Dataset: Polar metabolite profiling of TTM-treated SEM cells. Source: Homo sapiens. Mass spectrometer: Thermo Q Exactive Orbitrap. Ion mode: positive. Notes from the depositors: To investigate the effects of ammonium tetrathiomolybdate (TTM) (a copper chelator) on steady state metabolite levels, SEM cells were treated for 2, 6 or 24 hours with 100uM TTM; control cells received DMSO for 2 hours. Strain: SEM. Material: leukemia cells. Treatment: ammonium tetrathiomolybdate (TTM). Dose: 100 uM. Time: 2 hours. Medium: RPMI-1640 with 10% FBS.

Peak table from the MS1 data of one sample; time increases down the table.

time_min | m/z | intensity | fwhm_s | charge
9.08 | 147.082 | 7.0e5 | 16 | -
9.08 | 130.054 | 5.9e5 | 15 | -
9.08 | 313.096 | 2.8e5 | 20 | -
9.08 | 225.055 | 2.5e5 | 15 | -
9.08 | 147.066 | 2.4e5 | 9 | -
9.08 | 108.012 | 2.1e5 | 10 | -
9.08 | 151.048 | 2.0e5 | 12 | -
9.08 | 480.084 | 1.8e5 | 9 | -
9.08 | 116.144 | 1.6e5 | 36 | -
9.08 | 357.083 | 1.5e5 | 15 | -
9.08 | 114.116 | 1.4e5 | 15 | -
9.10 | 370.135 | 4.0e5 | 31 | -
9.10 | 148.004 | 3.4e5 | 18 | -
9.10 | 148.083 | 3.0e5 | 17 | -
9.10 | 130.041 | 1.7e5 | 6 | -
9.10 | 395.996 | 1.3e5 | 25 | -
9.10 | 268.082 | 1.1e5 | 16 | -
9.12 | 169.986 | 1.8e5 | 22 | -
9.12 | 295.114 | 1.3e5 | 14 | -
9.12 | 363.141 | 1.2e5 | 7 | -
9.14 | 421.337 | 2.1e5 | 60 | -
9.14 | 402.104 | 1.2e5 | 7 | -
9.14 | 386.109 | 1.2e5 | 12 | -
9.16 | 473.121 | 4.5e5 | 14 | -
9.17 | 87.056 | 9.7e5 | 13 | -
9.17 | 347.059 | 2.6e5 | 28 | -
9.17 | 260.088 | 2.1e5 | 17 | -
9.17 | 238.072 | 1.8e5 | 13 | -
9.17 | 140.071 | 1.7e5 | 22 | -
9.17 | 248.035 | 1.5e5 | 9 | -
9.17 | 173.093 | 1.3e5 | 18 | -
9.17 | 380.338 | 1.1e5 | 8 | -
9.17 | 432.115 | 9.7e4 | 6 | -
9.19 | 116.035 | 8.0e5 | 14 | -
9.19 | 393.104 | 3.5e5 | 33 | -
9.19 | 226.083 | 1.9e5 | 10 | -
9.21 | 245.077 | 5.9e5 | 28 | -
9.21 | 285.070 | 2.3e5 | 13 | -
9.21 | 414.125 | 1.6e5 | 13 | -
9.21 | 136.022 | 1.5e5 | 39 | -
